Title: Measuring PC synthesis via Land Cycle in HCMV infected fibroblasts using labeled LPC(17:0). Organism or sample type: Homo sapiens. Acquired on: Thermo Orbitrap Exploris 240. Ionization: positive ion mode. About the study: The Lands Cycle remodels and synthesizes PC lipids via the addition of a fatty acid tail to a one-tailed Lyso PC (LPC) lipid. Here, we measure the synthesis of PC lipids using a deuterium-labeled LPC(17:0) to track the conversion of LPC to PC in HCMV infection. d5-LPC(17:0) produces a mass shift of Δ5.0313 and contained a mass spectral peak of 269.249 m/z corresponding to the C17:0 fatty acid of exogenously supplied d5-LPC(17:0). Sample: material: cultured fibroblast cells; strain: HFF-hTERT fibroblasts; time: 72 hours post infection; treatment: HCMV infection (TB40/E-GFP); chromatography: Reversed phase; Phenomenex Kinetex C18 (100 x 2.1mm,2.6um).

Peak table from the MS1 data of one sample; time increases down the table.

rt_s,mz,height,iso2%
797,902.852,9.2e4,-
798,946.879,3.1e5,-
798,1030.973,1.6e5,43
798,986.945,7.8e4,-
798,951.834,7.5e4,-
799,890.852,2.6e5,20
799,974.946,2.3e5,29
799,895.808,1.3e5,-
799,1457.271,9.6e4,-
800,1374.181,1.6e5,73
800,1068.989,1.0e5,-
801,857.792,7.7e5,18
801,984.895,4.0e5,-
801,913.818,3.6e5,24
801,922.915,3.6e5,22
801,978.942,3.0e5,19
801,565.555,2.6e5,-
801,894.883,2.4e5,-
801,750.711,1.8e5,-
801,950.910,1.8e5,-
801,835.810,1.5e5,-
801,755.667,1.3e5,-
801,879.846,1.3e5,-
801,1459.284,8.3e4,-
801,579.571,7.8e4,-
801,929.792,6.3e4,-
801,972.894,1.5e5,-
801,834.805,1.4e5,-
801,1056.988,7.1e4,-
801,952.915,6.5e4,-
802,928.867,6.1e4,-
805,962.946,4.4e5,21
805,934.878,4.1e5,28
805,878.852,4.0e5,20
805,883.808,2.1e5,20
805,1091.806,7.8e4,-
805,940.836,7.2e4,-
806,1018.972,2.6e5,31
806,939.834,7.4e4,-
806,976.926,6.3e4,-
809,776.727,4.0e5,21
809,860.821,3.1e5,22
809,781.683,2.6e5,-
809,846.805,8.0e4,-
810,916.868,8.4e4,-
811,960.895,6.0e5,-
811,1044.988,3.2e5,29
811,1401.209,1.7e5,-
811,988.961,1.3e5,-
811,965.850,1.3e5,-
811,904.867,1.2e5,-
811,909.823,7.0e4,-
811,950.946,3.9e5,24
811,1007.976,7.8e4,-
812,866.852,3.4e5,21
813,871.808,1.9e5,-
813,922.878,1.5e5,30
814,1071.004,1.2e5,-
814,1128.815,1.0e5,-
814,1006.972,9.8e4,-
816,948.894,2.2e5,-
816,1032.988,1.4e5,23
816,1402.213,1.3e5,-
816,953.850,6.8e4,-
817,976.962,2.2e5,21
817,892.868,2.0e5,18
817,897.823,1.2e5,-
818,922.857,1.7e5,29
818,1007.955,8.7e4,-
818,1006.952,7.4e4,-
820,974.910,1.7e5,33
820,1403.222,1.2e5,42
820,1059.004,1.1e5,39
820,918.883,9.6e4,-
820,1002.978,8.7e4,-
821,757.683,7.3e5,16
821,752.727,7.0e5,12
821,836.821,7.0e5,23
821,369.352,4.4e5,-
821,948.873,1.4e5,-
821,773.656,1.0e5,-
821,822.805,9.9e4,-
821,794.774,9.3e4,-
821,1032.967,8.2e4,-
823,1165.824,6.5e4,-
824,936.894,1.4e5,-
824,880.868,1.7e5,-
824,964.962,1.6e5,-
824,885.823,8.7e4,-
824,1020.988,8.2e4,-
825,778.743,1.9e5,-
826,862.836,1.5e5,-
826,783.698,1.3e5,-
827,911.839,6.4e4,-
828,906.883,1.3e5,-
828,990.977,1.3e5,-
829,962.910,3.1e5,-
829,1047.004,1.6e5,35
829,936.873,1.1e5,-
831,988.926,2.6e5,27
831,1073.020,1.4e5,31
831,932.899,6.4e4,-
832,1202.834,6.5e4,-
833,993.881,7.1e4,-
834,771.698,8.7e4,-
834,766.743,7.6e4,-
834,950.910,9.0e4,32
834,850.836,8.9e4,-
834,1014.941,8.9e4,-
834,1035.004,7.3e4,-
834,1099.036,6.5e4,-
835,978.977,8.3e4,-
836,894.884,8.0e4,-
838,976.925,1.3e5,36
838,920.899,1.0e5,-
838,1004.993,9.8e4,-
838,1429.240,9.1e4,106
838,924.872,7.6e4,-
839,878.817,1.1e5,-
839,1061.019,9.7e4,-
839,1239.844,8.8e4,-
842,950.889,7.7e4,-
843,1002.941,7.5e4,-
843,946.914,6.3e4,-
843,1032.012,6.2e4,-
844,759.698,1.7e5,-
844,546.360,6.6e4,-
845,838.836,1.3e5,-
845,754.743,7.6e4,-
846,780.758,4.1e5,15
846,785.714,4.1e5,19
846,369.352,3.3e5,-
846,964.926,1.1e5,-
846,992.993,6.6e4,-
846,447.156,6.3e4,-
847,864.852,3.9e5,19
847,908.899,8.5e4,-
847,801.687,6.5e4,-
849,934.914,8.2e4,-
849,1020.012,6.5e4,-
851,990.942,1.2e5,29
855,1313.864,6.6e4,-
861,904.831,1.0e5,-
861,559.493,6.3e4,-
862,484.275,6.5e4,-
863,1351.373,7.6e4,-
868,1281.052,2.1e5,49
868,1365.145,7.2e4,-
869,1388.382,9.2e4,-
870,866.867,1.1e5,-
870,787.729,8.7e4,-
870,782.774,7.0e4,-
871,878.817,9.7e4,-
876,1425.391,8.2e4,-
883,1263.187,1.6e5,31
883,1462.900,9.9e4,-
889,1500.910,1.0e5,-
889,1499.410,7.3e4,104
892,904.832,9.6e4,-
894,1536.919,7.7e4,99
894,1537.419,7.1e4,76
900,1574.928,7.4e4,-
903,962.909,7.1e4,-
906,1612.436,7.4e4,-
907,878.816,8.8e4,-
909,1331.250,2.2e5,58
919,209.117,6.4e5,-
921,878.817,7.3e4,-
933,1400.315,1.0e5,-
934,209.117,6.1e5,-
936,988.924,7.9e4,-
941,507.365,8.5e4,-
950,648.525,9.4e4,-
950,685.435,6.3e4,-
950,209.117,6.4e5,-
953,492.425,7.8e4,-
959,878.816,9.7e4,-
959,904.831,7.6e4,-
959,988.923,6.5e4,-
968,904.831,7.4e4,-
968,424.217,1.8e5,-
973,209.117,6.8e5,-
980,988.925,6.7e4,-
983,454.228,6.8e4,-
991,467.165,1.1e5,-
993,944.863,8.2e4,-
993,962.909,7.7e4,-
994,904.831,8.6e4,-
997,878.817,9.6e4,-
998,469.220,2.1e5,-
999,904.831,8.3e4,-
999,302.305,6.8e4,-
1000,209.117,7.4e5,-
1000,393.291,8.3e4,-
1001,707.355,8.1e4,-
1001,490.316,7.2e4,-
1010,471.214,2.7e5,-
1010,380.352,9.1e4,-
1011,484.275,9.3e4,-
1014,497.382,1.2e5,-
